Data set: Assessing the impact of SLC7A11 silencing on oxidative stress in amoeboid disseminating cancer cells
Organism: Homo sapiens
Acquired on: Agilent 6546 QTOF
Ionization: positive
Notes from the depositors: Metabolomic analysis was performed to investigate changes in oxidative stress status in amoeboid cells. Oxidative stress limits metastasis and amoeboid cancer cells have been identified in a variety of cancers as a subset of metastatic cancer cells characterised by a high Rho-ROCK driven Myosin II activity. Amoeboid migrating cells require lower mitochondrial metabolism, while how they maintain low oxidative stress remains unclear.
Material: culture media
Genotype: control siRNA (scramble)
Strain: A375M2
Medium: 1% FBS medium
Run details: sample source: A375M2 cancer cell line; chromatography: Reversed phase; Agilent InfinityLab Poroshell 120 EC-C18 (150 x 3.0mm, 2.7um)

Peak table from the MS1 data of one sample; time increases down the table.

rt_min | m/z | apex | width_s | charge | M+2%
3.42 | 306.060 | 1.3e4 | 5 | - | -
3.42 | 423.062 | 1.2e4 | 8 | - | -
3.44 | 328.042 | 1.2e4 | 6 | 1 | -
3.44 | 316.110 | 1.1e4 | 6 | 1 | -
3.44 | 152.021 | 5.7e3 | 6 | - | -
3.44 | 196.864 | 5.2e3 | 13 | - | -
3.45 | 136.047 | 3.7e4 | 8 | - | -
3.45 | 129.065 | 1.2e4 | 5 | - | -
3.45 | 256.819 | 1.0e4 | 13 | - | -
3.45 | 381.077 | 9.1e3 | 9 | - | -
3.45 | 164.028 | 8.9e3 | 14 | - | -
3.47 | 258.816 | 5.6e3 | 13 | - | -
3.49 | 254.822 | 9.1e3 | 14 | - | -
3.49 | 160.096 | 7.2e3 | 5 | - | -
3.49 | 314.948 | 5.7e3 | 10 | - | -
3.50 | 191.039 | 3.0e4 | 16 | - | -
3.50 | 160.033 | 1.4e4 | 5 | - | -
3.50 | 138.053 | 1.2e4 | 6 | - | -
3.50 | 176.040 | 1.1e4 | 4 | - | -
3.50 | 164.929 | 9.9e3 | 15 | - | -
3.50 | 158.995 | 7.9e3 | 21 | - | -
3.50 | 164.920 | 7.2e3 | 8 | - | -
3.52 | 342.063 | 1.4e4 | 5 | - | -
3.52 | 244.078 | 1.2e4 | 5 | - | -
3.52 | 242.916 | 9.4e3 | 9 | - | -
3.52 | 170.032 | 8.9e3 | 4 | - | -
3.52 | 264.898 | 6.3e3 | 7 | - | -
3.54 | 298.099 | 2.1e4 | 5 | 1 | -
3.54 | 357.248 | 1.1e4 | 5 | - | -
3.54 | 320.081 | 1.1e4 | 6 | - | -
3.54 | 197.127 | 5.5e3 | 8 | - | -
3.54 | 373.242 | 5.4e3 | 5 | - | -
3.55 | 493.038 | 3.6e4 | 4 | 1 | -
3.55 | 130.049 | 3.1e4 | 6 | - | -
3.55 | 515.019 | 2.4e4 | 5 | - | -
3.55 | 585.113 | 1.3e4 | 5 | - | -
3.55 | 465.043 | 9.1e3 | 6 | - | -
3.55 | 543.129 | 8.8e3 | 5 | - | -
3.55 | 276.117 | 8.7e3 | 4 | - | -
3.55 | 335.093 | 8.6e3 | 6 | - | -
3.55 | 509.005 | 7.3e3 | 4 | - | -
3.55 | 487.024 | 7.2e3 | 4 | - | -
3.55 | 147.076 | 6.8e3 | 5 | - | -
3.55 | 122.026 | 5.7e3 | 5 | - | -
3.55 | 304.045 | 5.5e3 | 7 | - | -
3.57 | 689.207 | 2.9e4 | 5 | 1 | -
3.57 | 352.061 | 2.2e4 | 5 | 1 | -
3.57 | 148.133 | 1.5e4 | 4 | - | -
3.57 | 264.052 | 1.4e4 | 6 | - | -
3.57 | 177.032 | 1.0e4 | 5 | - | -
3.57 | 189.072 | 1.0e4 | 5 | - | -
3.57 | 172.107 | 6.0e3 | 5 | - | -
3.57 | 324.115 | 5.7e3 | 4 | - | -
3.57 | 231.042 | 5.7e3 | 4 | - | -
3.57 | 328.269 | 5.6e3 | 5 | - | -
3.59 | 100.075 | 3.3e4 | 5 | - | -
3.59 | 156.076 | 3.0e4 | 4 | - | -
3.59 | 132.065 | 2.1e4 | 4 | - | -
3.59 | 352.159 | 1.7e4 | 5 | - | -
3.59 | 171.075 | 1.6e4 | 4 | - | -
3.59 | 123.055 | 1.5e4 | 6 | - | -
3.59 | 143.081 | 1.2e4 | 12 | - | -
3.59 | 123.078 | 1.2e4 | 6 | - | -
3.59 | 125.070 | 1.2e4 | 4 | - | -
3.59 | 155.081 | 1.2e4 | 11 | - | -
3.59 | 267.057 | 1.1e4 | 6 | - | -
3.59 | 203.138 | 1.1e4 | 4 | - | -
3.59 | 102.054 | 1.0e4 | 6 | - | -
3.59 | 136.075 | 9.8e3 | 5 | - | -
3.59 | 277.115 | 9.5e3 | 6 | - | -
3.59 | 101.059 | 9.5e3 | 4 | - | -
3.59 | 128.070 | 9.3e3 | 5 | - | -
3.59 | 156.101 | 9.1e3 | 12 | - | -
3.59 | 197.088 | 8.8e3 | 4 | - | -
3.59 | 127.122 | 8.6e3 | 4 | - | -
3.59 | 244.164 | 8.5e3 | 5 | - | -
3.59 | 266.073 | 8.5e3 | 5 | - | -
3.59 | 1175.360 | 8.5e3 | 4 | 1 | -
3.59 | 242.076 | 7.9e3 | 4 | - | -
3.59 | 851.258 | 7.8e3 | 4 | - | -
3.59 | 820.288 | 7.6e3 | 4 | - | -
3.59 | 154.085 | 7.2e3 | 5 | - | -
3.59 | 1013.311 | 7.1e3 | 5 | 1 | -
3.59 | 127.086 | 7.0e3 | 4 | - | -
3.59 | 249.119 | 6.9e3 | 5 | - | -
3.59 | 314.083 | 6.6e3 | 7 | - | -
3.59 | 277.087 | 6.5e3 | 5 | - | -
3.59 | 114.090 | 6.4e3 | 5 | - | -
3.59 | 250.078 | 6.2e3 | 5 | - | -
3.59 | 109.075 | 6.1e3 | 4 | - | -
3.59 | 138.090 | 6.1e3 | 8 | - | -
3.59 | 565.288 | 5.9e3 | 5 | - | -
3.59 | 263.144 | 5.9e3 | 10 | - | -
3.59 | 178.085 | 5.9e3 | 4 | - | -
3.59 | 115.086 | 5.8e3 | 6 | - | -
3.59 | 124.086 | 5.6e3 | 5 | - | -
3.59 | 484.113 | 5.3e3 | 4 | - | -
3.60 | 126.065 | 1.9e4 | 5 | - | -
3.60 | 310.111 | 1.7e4 | 10 | - | -
3.60 | 286.174 | 1.6e4 | 5 | - | -
3.60 | 370.152 | 1.5e4 | 5 | 1 | -
3.60 | 122.059 | 1.3e4 | 5 | - | -
3.60 | 237.133 | 1.2e4 | 4 | - | -
3.60 | 126.090 | 1.2e4 | 4 | - | -
3.60 | 713.309 | 8.9e3 | 6 | 1 | -
3.60 | 374.141 | 8.1e3 | 5 | - | -
3.60 | 351.156 | 6.7e3 | 5 | - | -
3.60 | 581.257 | 6.2e3 | 8 | - | -
3.60 | 486.068 | 6.0e3 | 11 | - | -
3.60 | 490.168 | 5.7e3 | 9 | - | -
3.62 | 235.118 | 1.7e4 | 7 | 1 | -
3.62 | 288.201 | 1.4e4 | 4 | - | -
3.62 | 613.156 | 6.7e3 | 6 | 1 | -
3.62 | 247.138 | 6.5e3 | 5 | - | -
3.62 | 308.120 | 5.3e3 | 5 | - | -
3.62 | 635.137 | 5.2e3 | 8 | - | -
3.64 | 145.049 | 3.1e4 | 6 | 1 | -
3.64 | 181.106 | 8.7e3 | 8 | - | -
3.64 | 374.081 | 7.0e3 | 10 | - | -
3.64 | 302.107 | 6.4e3 | 8 | - | -
3.65 | 126.054 | 2.3e4 | 11 | 1 | -
3.65 | 258.143 | 2.1e4 | 11 | 1 | -
3.65 | 241.117 | 1.7e4 | 10 | 1 | -
3.65 | 609.256 | 1.2e4 | 8 | 1 | -
3.65 | 332.096 | 1.0e4 | 11 | - | -
3.65 | 147.112 | 8.8e3 | 15 | - | -
3.65 | 280.125 | 8.7e3 | 9 | - | -
3.65 | 153.065 | 6.1e3 | 11 | - | -
3.65 | 587.273 | 6.0e3 | 9 | 1 | -
3.65 | 536.049 | 6.0e3 | 10 | - | -
3.65 | 523.111 | 5.4e3 | 9 | 1 | -
3.67 | 551.110 | 1.6e4 | 8 | 1 | -
3.67 | 254.149 | 1.3e4 | 12 | - | -
3.67 | 227.138 | 1.0e4 | 8 | - | -
3.67 | 492.085 | 7.6e3 | 9 | - | -
3.67 | 110.096 | 6.7e3 | 12 | - | -
3.67 | 501.130 | 5.6e3 | 9 | - | -
3.67 | 434.210 | 5.6e3 | 11 | - | -
3.67 | 105.000 | 5.6e3 | 13 | - | -
3.67 | 237.122 | 5.4e3 | 9 | - | -
3.67 | 507.146 | 5.4e3 | 8 | - | -
3.69 | 529.128 | 1.5e4 | 9 | 1 | -
3.69 | 239.105 | 1.3e4 | 22 | - | -
3.69 | 199.070 | 1.2e4 | 11 | - | -
3.69 | 102.091 | 9.4e3 | 14 | - | -
3.69 | 514.066 | 7.1e3 | 10 | - | -
3.69 | 427.184 | 6.1e3 | 8 | - | -
3.69 | 167.117 | 5.8e3 | 10 | - | -
3.69 | 449.165 | 5.6e3 | 8 | - | -
3.69 | 545.095 | 5.6e3 | 9 | - | -
3.70 | 245.148 | 2.0e4 | 8 | 1 | -
3.70 | 142.086 | 1.1e4 | 8 | - | -
3.70 | 202.179 | 9.0e3 | 7 | - | -
3.70 | 200.973 | 7.2e3 | 9 | - | -
3.70 | 347.056 | 6.8e3 | 12 | - | -
3.72 | 204.133 | 3.3e4 | 14 | 1 | -
3.72 | 192.005 | 1.3e4 | 11 | - | -
3.72 | 492.964 | 8.7e3 | 9 | 1 | -
3.72 | 470.981 | 7.5e3 | 9 | - | -
3.74 | 146.026 | 3.6e4 | 12 | - | -
3.74 | 235.995 | 2.9e4 | 11 | - | -
3.74 | 192.031 | 1.9e4 | 11 | - | -
3.74 | 158.018 | 1.8e4 | 10 | - | -
3.74 | 269.079 | 7.0e3 | 9 | - | -
3.74 | 449.904 | 5.5e3 | 10 | - | -
3.75 | 214.013 | 2.1e4 | 11 | - | -
3.75 | 477.903 | 8.9e3 | 9 | - | -
3.75 | 369.037 | 6.6e3 | 10 | - | -
3.75 | 315.935 | 6.3e3 | 12 | - | -
3.75 | 300.190 | 6.0e3 | 14 | - | -
3.75 | 433.939 | 5.9e3 | 9 | - | -
3.75 | 119.089 | 5.3e3 | 12 | - | -
3.77 | 455.921 | 9.0e3 | 10 | - | -
3.77 | 427.922 | 6.7e3 | 9 | - | -
3.77 | 391.020 | 5.9e3 | 11 | - | -
3.77 | 397.037 | 5.2e3 | 11 | - | -
3.77 | 216.121 | 5.2e3 | 9 | - | -
3.79 | 132.986 | 2.3e4 | 15 | - | -
3.79 | 376.027 | 7.1e3 | 8 | - | -
3.79 | 142.017 | 6.9e3 | 17 | - | -
3.80 | 383.113 | 3.5e4 | 11 | 1 | -
3.80 | 156.032 | 2.5e4 | 17 | 1 | -
3.80 | 266.029 | 1.2e4 | 13 | - | -
3.80 | 169.057 | 9.7e3 | 21 | - | -
3.80 | 190.991 | 5.4e3 | 18 | - | -
3.80 | 435.085 | 5.2e3 | 14 | - | -
3.82 | 175.118 | 1.9e4 | 15 | 1 | -
3.82 | 405.089 | 1.1e4 | 8 | 1 | -
3.82 | 205.067 | 1.1e4 | 12 | - | -
3.82 | 462.842 | 1.0e4 | 21 | - | -
3.82 | 261.086 | 9.2e3 | 18 | - | -
3.82 | 471.055 | 8.1e3 | 11 | - | -
3.82 | 244.048 | 7.9e3 | 11 | - | -
3.82 | 302.119 | 7.4e3 | 14 | - | -
3.82 | 242.926 | 6.6e3 | 7 | - | -
3.82 | 156.041 | 5.4e3 | 15 | - | -
3.84 | 219.025 | 3.0e4 | 12 | 1 | 13
3.84 | 295.092 | 2.9e4 | 8 | 1 | -
3.84 | 140.067 | 2.6e4 | 13 | 1 | -
3.84 | 412.171 | 6.4e3 | 8 | - | -
3.84 | 258.134 | 5.4e3 | 7 | - | -
3.84 | 353.050 | 5.3e3 | 13 | - | -
3.85 | 257.133 | 1.7e4 | 9 | - | -
3.85 | 390.189 | 1.4e4 | 8 | 1 | -
3.85 | 279.115 | 1.4e4 | 10 | 1 | 18
3.85 | 212.973 | 1.2e4 | 13 | - | -
3.85 | 515.019 | 8.8e3 | 12 | - | -
3.85 | 337.999 | 8.3e3 | 16 | - | -
3.85 | 320.130 | 8.2e3 | 12 | 1 | -
3.85 | 418.175 | 8.2e3 | 8 | 1 | 24
3.85 | 276.073 | 7.0e3 | 10 | - | -
3.85 | 381.975 | 6.2e3 | 12 | - | -
3.85 | 302.053 | 5.5e3 | 12 | - | -
3.85 | 493.036 | 5.3e3 | 9 | - | -
3.87 | 264.897 | 2.4e4 | 20 | - | -
3.87 | 434.153 | 1.3e4 | 9 | 1 | -
3.87 | 216.053 | 1.0e4 | 18 | - | -
3.87 | 162.057 | 8.7e3 | 13 | - | -
3.89 | 331.995 | 3.2e4 | 16 | 1 | -
3.89 | 136.047 | 6.8e3 | 17 | - | -
3.89 | 339.989 | 6.4e3 | 16 | - | -
3.90 | 353.977 | 2.5e4 | 16 | 1 | -
3.90 | 375.959 | 1.7e4 | 17 | - | -
3.90 | 359.981 | 6.8e3 | 15 | - | -
3.90 | 369.945 | 6.7e3 | 13 | - | -
3.90 | 202.037 | 5.9e3 | 12 | - | -
3.94 | 416.961 | 7.0e3 | 21 | - | -
3.95 | 224.905 | 8.7e3 | 29 | - | -
3.97 | 164.919 | 1.1e4 | 30 | - | -
4.04 | 456.825 | 1.1e4 | 25 | - | -
4.04 | 158.995 | 6.9e3 | 18 | - | -
4.07 | 922.003 | 8.6e3 | 21 | - | -
4.09 | 102.925 | 1.0e4 | 13 | - | -
4.10 | 394.979 | 1.6e4 | 19 | 1 | -
4.10 | 434.843 | 1.4e4 | 22 | - | -
4.10 | 218.888 | 9.0e3 | 18 | - | -
4.12 | 412.861 | 1.7e4 | 21 | - | -
4.12 | 258.881 | 1.2e4 | 17 | - | -
4.12 | 180.929 | 8.3e3 | 12 | 1 | 30
4.14 | 236.899 | 3.4e4 | 18 | - | -
4.14 | 116.941 | 1.1e4 | 12 | - | -
4.14 | 252.143 | 6.3e3 | 8 | - | -
4.14 | 298.869 | 6.0e3 | 11 | - | -
4.15 | 158.960 | 3.7e4 | 13 | - | -
4.15 | 118.920 | 3.0e4 | 13 | - | -
4.15 | 390.880 | 1.9e4 | 14 | - | -
4.15 | 198.940 | 1.4e4 | 12 | - | -
4.15 | 428.827 | 1.1e4 | 10 | - | -
4.15 | 140.949 | 6.7e3 | 10 | - | -
4.15 | 246.933 | 6.1e3 | 11 | - | -
4.15 | 450.810 | 5.7e3 | 14 | - | -
4.17 | 176.970 | 1.9e4 | 12 | - | -
4.17 | 146.026 | 1.4e4 | 5 | - | -
4.17 | 100.021 | 1.3e4 | 6 | - | -
4.17 | 218.938 | 8.6e3 | 19 | - | -
4.19 | 316.123 | 3.5e4 | 5 | - | -
4.19 | 110.975 | 1.5e4 | 4 | - | -
4.19 | 199.106 | 1.4e4 | 5 | - | -
4.19 | 486.068 | 1.4e4 | 5 | - | -
4.19 | 167.092 | 9.8e3 | 4 | - | -
4.19 | 508.049 | 9.8e3 | 5 | - | -
4.19 | 100.990 | 8.5e3 | 3 | - | -
4.19 | 214.013 | 8.2e3 | 5 | - | -
4.19 | 310.108 | 7.6e3 | 3 | - | -
4.19 | 192.032 | 5.7e3 | 4 | - | -
4.20 | 262.127 | 2.3e4 | 6 | 1 | -
4.20 | 258.979 | 1.8e4 | 8 | - | -
4.20 | 492.085 | 1.6e4 | 5 | 1 | -
4.20 | 502.131 | 1.4e4 | 4 | - | -
4.20 | 470.102 | 1.4e4 | 5 | - | -
4.20 | 210.141 | 1.3e4 | 6 | - | -
4.20 | 254.148 | 1.2e4 | 5 | - | -
4.20 | 158.117 | 1.1e4 | 5 | - | -
4.20 | 147.112 | 9.6e3 | 7 | - | -
4.20 | 450.907 | 8.9e3 | 8 | - | -
4.20 | 352.159 | 8.7e3 | 4 | - | -
4.20 | 112.075 | 8.3e3 | 6 | - | -
4.20 | 181.107 | 7.5e3 | 7 | - | -
4.20 | 303.104 | 6.8e3 | 5 | - | -
4.20 | 188.004 | 6.6e3 | 4 | - | -
4.20 | 227.138 | 6.3e3 | 5 | - | -
4.20 | 280.137 | 5.8e3 | 5 | - | -
4.20 | 514.066 | 5.6e3 | 6 | - | -
4.20 | 668.046 | 5.5e3 | 5 | - | -
4.20 | 700.076 | 5.5e3 | 5 | - | -
4.22 | 508.148 | 2.4e4 | 4 | - | -
4.22 | 274.091 | 2.1e4 | 5 | - | -
4.22 | 204.122 | 1.3e4 | 6 | - | -
4.22 | 111.007 | 8.3e3 | 5 | - | -
4.22 | 166.071 | 7.5e3 | 4 | - | -
4.22 | 706.091 | 7.3e3 | 4 | - | -
4.22 | 106.028 | 6.9e3 | 4 | - | -
4.22 | 105.052 | 6.0e3 | 7 | - | -
4.22 | 414.090 | 5.6e3 | 4 | - | -
4.22 | 110.096 | 5.5e3 | 5 | - | -
4.24 | 314.083 | 2.0e4 | 7 | - | -
4.24 | 105.000 | 1.9e4 | 6 | - | -
4.24 | 637.013 | 1.8e4 | 4 | 1 | -
4.24 | 658.996 | 1.4e4 | 5 | - | -
4.24 | 620.950 | 1.1e4 | 5 | - | -
4.24 | 851.020 | 8.9e3 | 4 | 1 | -
4.24 | 857.038 | 8.7e3 | 5 | - | -
4.24 | 252.970 | 8.3e3 | 5 | - | -
4.24 | 873.001 | 7.6e3 | 4 | - | -
4.24 | 238.070 | 6.5e3 | 4 | - | -
4.24 | 105.036 | 6.4e3 | 5 | - | -
4.25 | 229.153 | 3.3e4 | 7 | 1 | -
4.25 | 444.988 | 2.4e4 | 7 | 1 | -
4.25 | 153.081 | 2.2e4 | 6 | - | -
4.25 | 407.030 | 1.9e4 | 5 | 1 | -
4.25 | 665.011 | 1.8e4 | 5 | 1 | -
4.25 | 412.959 | 1.7e4 | 6 | - | -
4.25 | 615.032 | 1.6e4 | 5 | - | -
4.25 | 202.179 | 1.5e4 | 6 | - | -
4.25 | 153.040 | 1.4e4 | 5 | - | -
4.25 | 456.924 | 1.3e4 | 7 | - | -
4.25 | 110.034 | 1.2e4 | 4 | - | -
4.25 | 407.041 | 1.2e4 | 5 | - | -
4.25 | 643.026 | 1.1e4 | 5 | - | -
4.25 | 642.932 | 1.1e4 | 6 | - | -
4.25 | 429.010 | 1.0e4 | 5 | - | -
4.25 | 154.968 | 9.6e3 | 7 | - | -
4.25 | 834.956 | 8.6e3 | 5 | - | -
4.25 | 856.941 | 7.7e3 | 5 | - | -
4.25 | 648.947 | 7.7e3 | 6 | - | -
4.25 | 879.019 | 6.8e3 | 5 | - | -
4.25 | 466.973 | 6.8e3 | 6 | - | -
4.25 | 664.915 | 6.4e3 | 7 | - | -
4.25 | 686.992 | 6.3e3 | 6 | - | -
4.25 | 346.990 | 6.2e3 | 5 | - | -
4.25 | 626.963 | 5.9e3 | 5 | - | -
4.25 | 862.953 | 5.3e3 | 5 | - | -
4.27 | 122.059 | 3.6e4 | 7 | - | -
4.27 | 137.046 | 3.6e4 | 6 | 1 | -
4.27 | 552.048 | 2.4e4 | 4 | - | -
4.27 | 434.941 | 2.4e4 | 7 | - | -
4.27 | 428.924 | 2.3e4 | 8 | - | -
4.27 | 245.148 | 2.3e4 | 10 | 1 | -
4.27 | 108.044 | 2.2e4 | 6 | - | -
4.27 | 109.051 | 1.3e4 | 6 | - | -
4.27 | 294.099 | 1.2e4 | 6 | - | -
4.27 | 158.128 | 1.2e4 | 8 | - | -
4.27 | 284.006 | 1.0e4 | 3 | - | -
4.27 | 256.012 | 9.8e3 | 4 | - | -
4.27 | 390.965 | 8.5e3 | 6 | - | -
4.27 | 138.065 | 6.7e3 | 6 | - | -
4.27 | 356.946 | 5.9e3 | 6 | - | -
4.27 | 248.148 | 5.9e3 | 4 | - | -
4.27 | 670.930 | 5.4e3 | 8 | - | -
4.29 | 241.153 | 2.9e4 | 14 | - | -
4.29 | 473.086 | 2.6e4 | 4 | 1 | -
4.29 | 344.044 | 2.4e4 | 4 | 1 | -
4.29 | 618.106 | 1.0e4 | 3 | - | -
4.29 | 382.004 | 7.2e3 | 5 | - | -
4.29 | 304.184 | 6.9e3 | 6 | - | -
4.29 | 230.989 | 6.8e3 | 7 | - | -
4.29 | 413.048 | 6.4e3 | 4 | - | -
4.30 | 142.938 | 1.0e4 | 11 | - | -
4.30 | 131.060 | 5.6e3 | 8 | - | -
4.32 | 251.032 | 2.8e4 | 8 | 1 | -
4.32 | 235.055 | 1.9e4 | 8 | 1 | 16
4.32 | 459.012 | 1.7e4 | 9 | 1 | -
4.32 | 112.086 | 1.4e4 | 9 | - | -
4.32 | 273.050 | 1.3e4 | 7 | - | -
4.32 | 199.070 | 1.2e4 | 10 | - | -
4.32 | 164.919 | 1.1e4 | 17 | - | -
4.32 | 313.010 | 1.1e4 | 7 | - | -
4.32 | 259.146 | 8.4e3 | 8 | - | -
4.32 | 442.052 | 8.3e3 | 8 | 1 | -
4.32 | 237.144 | 8.2e3 | 6 | - | -
4.32 | 281.072 | 7.7e3 | 11 | - | -
4.32 | 168.004 | 7.5e3 | 12 | - | -
4.32 | 359.931 | 7.4e3 | 11 | - | -
4.32 | 463.908 | 5.3e3 | 12 | - | -
4.34 | 365.940 | 2.2e4 | 13 | - | -
4.34 | 539.144 | 2.2e4 | 8 | 1 | 25
4.34 | 327.981 | 1.9e4 | 12 | - | -
4.34 | 448.061 | 1.8e4 | 8 | 1 | -
4.34 | 319.019 | 1.5e4 | 11 | - | -
4.34 | 240.132 | 1.2e4 | 8 | - | -
4.34 | 253.065 | 1.1e4 | 8 | - | -
4.34 | 153.101 | 9.7e3 | 9 | - | -
4.34 | 300.455 | 9.1e3 | 8 | - | -
4.34 | 432.083 | 8.8e3 | 8 | - | -
4.34 | 476.060 | 8.7e3 | 7 | - | -
4.34 | 300.435 | 8.6e3 | 8 | - | -
4.34 | 300.413 | 8.3e3 | 8 | - | -
4.34 | 295.032 | 8.0e3 | 8 | - | -
4.34 | 282.062 | 7.5e3 | 9 | - | -
4.34 | 242.156 | 6.1e3 | 13 | - | -
4.34 | 524.046 | 5.9e3 | 8 | - | -
4.34 | 300.541 | 5.9e3 | 7 | 2 | -
4.34 | 480.994 | 5.8e3 | 8 | - | -
4.34 | 100.075 | 5.5e3 | 13 | - | -
4.34 | 301.030 | 5.5e3 | 8 | - | -
4.35 | 174.110 | 2.9e4 | 9 | - | -
4.35 | 494.982 | 2.6e4 | 9 | 1 | -
4.35 | 116.070 | 2.4e4 | 10 | - | -
4.35 | 189.050 | 2.3e4 | 9 | 1 | 17
4.35 | 281.060 | 2.1e4 | 9 | - | -
